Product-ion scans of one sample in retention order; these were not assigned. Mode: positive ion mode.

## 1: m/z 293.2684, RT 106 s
91.052;0.04
111.115;1.00
112.121;0.06
129.086;0.02
129.127;0.58
130.129;0.03
130.976;0.01
131.098;0.01
132.069;0.01
147.135;0.10
148.138;0.02
154.046;0.01
154.122;0.02
156.074;0.02
160.051;0.03
164.951;0.01
177.053;0.02
187.114;0.01
189.120;0.02
193.139;0.02
196.029;0.01
202.065;0.02
238.957;0.01
247.037;0.01
247.059;0.03
277.118;0.01
283.088;0.02

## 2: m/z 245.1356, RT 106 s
84.080;0.06
86.084;0.03
86.091;0.04
99.040;0.04
111.116;0.03
128.960;0.03
135.075;0.04
139.046;0.05
151.082;0.03
188.005;0.04
189.043;0.06
193.125;0.08
199.090;0.04
201.071;0.04
209.046;0.07
209.120;0.02
211.035;0.09
227.143;0.06
245.135;1.00

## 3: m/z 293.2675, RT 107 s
107.070;0.01
111.082;0.01
111.115;1.00
112.119;0.12
129.126;0.54
130.124;0.03
147.138;0.05
148.133;0.01
153.067;0.02
160.068;0.01
161.058;0.01
190.026;0.01

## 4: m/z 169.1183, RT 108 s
97.102;0.06
109.061;0.08
112.124;0.04
125.093;0.13
126.086;0.03
129.130;0.08
133.066;0.05
151.091;0.04
153.089;0.05
165.088;0.07
169.118;1.00

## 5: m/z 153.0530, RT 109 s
81.068;0.10
93.034;0.17
94.033;0.07
110.036;0.07
111.041;0.08
113.961;0.19
117.069;0.05
118.043;0.10
118.093;0.06
121.026;0.10
125.058;0.14
138.059;0.06
151.035;0.05
153.052;1.00

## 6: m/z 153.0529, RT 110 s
93.033;0.31
94.032;0.09
95.084;0.09
111.050;0.13
125.056;0.40
137.057;0.09
146.995;0.09
153.052;1.00

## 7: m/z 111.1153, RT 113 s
81.071;0.05
83.082;0.17
111.115;1.00

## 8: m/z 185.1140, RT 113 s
81.070;0.14
91.060;0.09
109.057;0.08
109.100;0.08
115.962;0.06
127.077;0.10
141.083;0.09
155.093;0.12
161.968;0.09
165.057;0.09
166.126;0.14
167.105;0.14
169.055;0.09
185.114;1.00

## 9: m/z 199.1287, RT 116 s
99.043;0.06
99.079;0.12
101.050;0.03
105.067;0.04
109.060;0.07
113.057;0.05
119.084;0.04
121.093;0.04
123.115;0.09
127.071;0.19
132.955;0.05
135.941;0.05
145.064;0.05
181.124;0.11
183.136;0.04
191.026;0.04
199.129;1.00

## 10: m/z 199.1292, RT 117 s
79.056;0.13
83.049;0.07
107.094;0.10
121.102;0.07
123.079;0.11
125.094;0.05
127.052;0.07
127.069;0.16
140.077;0.11
141.092;0.07
150.078;0.05
159.935;0.07
181.119;0.07
182.125;0.06
183.134;0.08
185.986;0.10
199.130;1.00

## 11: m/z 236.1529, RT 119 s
91.050;0.05
101.095;0.06
103.070;0.08
109.099;0.14
118.043;0.11
119.060;0.07
123.077;0.09
125.021;0.07
128.059;0.12
133.097;0.10
136.062;0.19
137.027;0.07
145.069;0.10
153.054;0.07
154.076;0.10
155.089;0.05
157.060;0.17
163.088;0.08
164.093;0.59
165.057;0.09
172.093;0.18
173.098;1.00
183.071;0.19
189.069;0.06
192.009;0.06
193.073;0.09
193.092;0.09
193.904;0.10
201.077;0.19
202.072;0.07
203.940;0.08
216.033;0.06
219.090;0.27
229.084;0.14
233.063;0.10
233.101;0.06

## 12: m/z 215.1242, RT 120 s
109.063;0.07
123.083;0.07
140.068;0.05
142.086;0.08
151.058;0.10
152.062;0.17
153.094;0.07
171.099;0.07
172.948;0.06
181.105;0.06
186.096;0.07
215.125;1.00

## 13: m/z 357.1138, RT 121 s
103.072;0.06
127.110;0.13
133.956;0.04
147.043;0.04
154.976;0.06
157.032;0.05
167.099;0.06
177.050;0.04
177.102;0.06
183.099;0.06
185.123;0.09
189.055;0.05
193.051;0.11
193.109;0.06
208.148;0.06
213.112;0.08
216.069;0.16
227.033;0.05
245.090;0.06
248.030;0.06
248.118;0.05
249.039;0.06
251.037;0.04
253.165;0.10
255.052;0.07
258.107;0.04
271.109;0.04
283.152;0.05
295.123;0.08
305.064;0.05
306.069;0.06
313.126;0.21
341.227;0.13
355.109;0.05
355.171;0.08
357.112;1.00

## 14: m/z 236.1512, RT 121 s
87.040;0.03
91.057;0.07
109.099;0.05
117.093;0.06
124.985;0.05
127.053;0.09
128.076;0.05
136.063;0.06
139.054;0.07
144.078;0.06
146.095;0.11
149.078;0.04
155.084;0.02
162.039;0.08
164.094;0.56
165.106;0.05
167.106;0.04
172.090;0.06
173.100;1.00
174.102;0.19
182.096;0.06
183.070;0.08
191.049;0.05
199.063;0.05
201.079;0.10
207.090;0.06
217.078;0.05
219.086;0.14
219.125;0.05

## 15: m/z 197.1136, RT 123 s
93.064;0.04
97.064;0.05
99.080;0.04
106.062;0.06
123.079;0.15
135.044;0.04
137.057;0.08
141.088;0.09
156.960;0.03
157.049;0.06
163.111;0.07
172.953;0.04
177.082;0.06
179.109;0.04
181.098;0.06
184.975;0.07
195.046;0.06
195.102;0.04
197.115;1.00

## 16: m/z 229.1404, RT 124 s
83.078;0.07
116.957;0.04
145.930;0.06
167.088;0.06
173.156;0.04
177.978;0.04
193.079;0.07
207.053;0.05
229.142;1.00

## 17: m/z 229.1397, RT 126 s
81.070;0.09
98.974;0.08
99.042;0.06
112.063;0.07
119.081;0.10
127.069;0.12
137.025;0.14
173.162;0.11
186.956;0.09
193.119;0.07
210.119;0.11
213.113;0.15
221.109;0.08
229.139;1.00

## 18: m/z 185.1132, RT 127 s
84.954;0.07
100.941;0.07
109.101;0.09
122.103;0.10
125.094;0.10
130.023;0.06
142.955;0.06
147.983;0.10
153.051;0.05
163.940;0.07
167.102;0.08
185.114;1.00

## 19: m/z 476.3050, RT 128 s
76.048;0.17
89.058;0.90
93.066;0.11
97.027;0.13
109.106;0.19
120.079;0.14
127.036;0.17
127.115;0.12
131.068;0.12
133.084;1.00
164.968;0.13
171.065;0.13
173.067;0.14
176.037;0.13
177.106;0.38
189.128;0.14
207.131;0.18
209.157;0.14
213.043;0.16
223.079;0.13
226.142;0.14
234.067;0.12
279.028;0.14
283.182;0.29
293.151;0.16
309.177;0.14
311.039;0.14
371.109;0.12
371.231;0.12
372.220;0.12
406.114;0.16
415.246;0.18
459.271;0.98
460.279;0.64
461.283;0.12
476.298;0.58

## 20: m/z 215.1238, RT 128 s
151.110;0.05
168.086;0.12
181.118;0.07
187.097;0.14
197.146;0.13
215.121;1.00

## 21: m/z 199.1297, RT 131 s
105.065;0.04
107.084;0.31
111.076;0.05
121.097;0.07
121.122;0.07
123.079;0.10
123.113;0.06
127.077;0.10
137.098;0.08
139.072;0.02
147.116;0.04
151.118;0.04
156.978;0.04
163.113;0.11
165.125;0.15
181.122;0.07
183.128;0.06
183.143;0.05
199.130;1.00

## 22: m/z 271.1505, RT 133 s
105.028;0.01
109.099;0.02
118.038;0.01
130.999;0.01
153.019;0.01
183.062;0.01
199.114;0.01
201.022;0.01
201.072;0.01
230.056;0.01
233.081;0.01
247.044;0.01
247.084;0.02
252.101;0.01
271.151;1.00

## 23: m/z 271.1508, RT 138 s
269.136;0.01
271.151;1.00

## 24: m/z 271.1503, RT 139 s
271.093;0.01
271.150;1.00

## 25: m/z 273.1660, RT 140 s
271.151;0.15
273.167;1.00

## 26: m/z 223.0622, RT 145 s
105.069;0.10
117.084;0.11
119.087;0.07
131.103;0.09
145.122;0.10
149.048;0.14
154.054;0.11
154.078;0.14
159.114;0.10
162.082;0.10
168.057;0.09
168.139;0.09
174.972;0.15
178.962;0.14
186.026;0.04
188.967;0.07
190.996;0.11
202.064;0.09
205.005;0.12
205.119;0.09
207.001;0.06
207.031;0.55
208.028;0.05
209.010;0.44
210.005;0.08
223.066;1.00

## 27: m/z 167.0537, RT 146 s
84.961;0.02
105.023;0.03
109.064;0.03
111.048;0.03
116.000;0.01
124.121;0.03
125.052;0.03
125.095;0.03
131.086;0.02
133.010;0.06
134.021;0.03
134.039;0.04
140.069;0.02
143.992;0.03
149.043;0.45
150.017;0.03
150.039;0.02
151.023;0.07
151.059;0.02
152.026;0.02
152.047;0.04
154.074;0.16
156.074;0.02
167.053;1.00

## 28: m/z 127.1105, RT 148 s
81.068;0.13
109.100;1.00
127.109;0.47

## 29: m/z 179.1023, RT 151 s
89.060;0.08
101.093;0.06
107.065;0.12
111.000;0.07
135.080;0.08
146.027;0.05
151.105;0.05
161.098;0.10
163.074;0.06
163.129;0.37
167.064;0.06
169.019;0.10
179.103;1.00

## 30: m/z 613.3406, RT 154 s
101.058;0.08
105.018;0.13
125.057;0.08
147.043;0.10
147.058;0.08
152.066;0.08
168.997;0.09
175.079;0.09
177.056;0.20
177.121;0.09
207.063;0.09
221.037;0.09
229.040;0.12
233.023;0.12
247.041;0.09
259.797;0.12
269.112;0.11
273.076;0.11
281.156;0.08
293.131;0.12
303.049;0.23
303.088;0.16
327.152;0.12
361.026;0.09
387.115;0.12
390.761;0.08
393.135;0.09
421.320;0.08
428.107;0.12
430.833;0.08
448.144;0.13
461.140;0.08
465.129;0.09
468.115;0.08
475.127;0.09
613.345;1.00

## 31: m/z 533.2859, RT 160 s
93.070;0.06
103.051;0.09
121.098;0.19
124.072;0.09
127.038;0.10
130.062;0.06
132.032;0.06
132.076;0.06
134.034;0.08
145.025;0.06
149.093;0.10
153.053;0.06
159.070;0.06
160.075;0.29
163.108;0.06
175.068;0.07
177.112;0.08
178.056;0.06
187.115;0.08
203.173;0.06
207.062;0.14
232.052;0.08
247.093;0.09
284.146;0.05
296.118;0.08
300.083;0.08
324.691;0.05
325.124;0.07
367.056;0.06
367.132;0.15
377.092;0.06
385.112;0.08
446.137;0.07
501.185;0.06
515.266;0.05
533.282;1.00

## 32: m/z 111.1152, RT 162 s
83.082;0.17
95.082;0.08
99.945;0.05
111.116;1.00

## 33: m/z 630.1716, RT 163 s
129.056;0.13
143.003;0.08
147.063;0.20
152.082;0.07
153.017;0.28
174.065;0.08
177.053;0.14
207.065;0.08
216.001;0.09
252.047;0.08
252.999;0.07
253.053;0.07
255.016;0.08
259.264;0.09
276.058;0.07
285.161;0.07
293.004;0.08
303.084;1.00
303.131;0.08
304.068;0.12
317.061;0.08
331.074;0.12
331.098;0.19
341.013;0.09
359.047;0.10
377.058;0.15
383.092;0.09
395.067;0.11
445.082;0.08
465.138;0.36
476.113;0.48
483.081;0.08
483.113;0.11
503.094;0.15
627.264;0.08
627.337;0.10

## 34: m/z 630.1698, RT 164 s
145.029;0.08
148.065;0.08
153.023;0.22
154.020;0.11
177.056;0.29
179.034;0.08
191.991;0.09
201.012;0.10
213.134;0.09
219.019;0.15
225.055;0.10
233.018;0.09
286.052;0.19
301.070;0.25
303.055;0.13
303.084;1.00
304.092;0.28
309.007;0.10
322.088;0.08
325.104;0.09
325.275;0.09
328.086;0.09
331.081;0.13
341.042;0.08
344.017;0.16
359.043;0.12
377.068;0.11
377.345;0.09
401.089;0.09
424.102;0.10
431.142;0.12
449.138;0.18
465.133;0.24
477.154;0.10
487.107;0.16
630.166;0.17

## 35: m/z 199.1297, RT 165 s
81.065;0.02
113.094;0.03
139.078;0.03
141.090;0.08
143.104;0.02
152.110;0.03
159.079;0.02
163.144;0.04
165.127;0.05
176.967;0.02
179.050;0.03
181.118;0.11
188.100;0.04
199.130;1.00

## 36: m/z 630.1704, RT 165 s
85.027;0.11
135.114;0.10
153.016;0.17
177.053;0.31
211.043;0.05
219.021;0.05
233.006;0.07
236.001;0.08
252.034;0.10
289.087;0.06
303.085;1.00
304.086;0.23
309.140;0.07
317.037;0.06
328.050;0.09
331.066;0.07
331.094;0.15
343.087;0.06
359.041;0.18
360.042;0.07
377.051;0.15
393.052;0.06
395.059;0.06
404.079;0.07
431.143;0.06
449.142;0.13
450.144;0.12
465.132;0.10
475.095;0.06
476.109;0.46
477.114;0.11
483.117;0.07
497.170;0.06
627.355;0.09
628.372;0.08
630.168;0.19

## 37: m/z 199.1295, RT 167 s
95.084;0.20
100.929;0.10
115.079;0.15
116.975;0.08
125.052;0.12
141.091;0.05
155.083;0.10
163.115;0.10
181.126;0.19
181.150;0.08
183.132;0.15
199.132;1.00

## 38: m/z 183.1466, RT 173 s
85.064;0.07
123.036;0.05
127.076;0.08
141.968;0.07
151.117;0.10
156.137;1.00
157.141;0.07
158.059;0.08
164.068;0.07
167.108;0.10
167.133;0.09
183.147;0.33

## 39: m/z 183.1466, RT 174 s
109.028;0.04
109.065;0.07
110.850;0.03
125.058;0.06
139.108;0.04
140.951;0.03
141.958;0.12
142.952;0.03
150.958;0.06
153.125;0.03
153.144;0.04
156.137;1.00
157.142;0.14
159.959;0.12
162.003;0.03
179.976;0.05
183.148;0.51

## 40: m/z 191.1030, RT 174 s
101.057;0.17
132.001;0.06
147.116;0.09
149.043;0.04
167.055;0.07
170.074;0.07
173.136;0.05
175.129;0.05
180.067;0.06
181.082;0.12
188.055;0.08
189.045;0.10
191.102;1.00

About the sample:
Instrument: maXis 4G
Run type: blank
Study: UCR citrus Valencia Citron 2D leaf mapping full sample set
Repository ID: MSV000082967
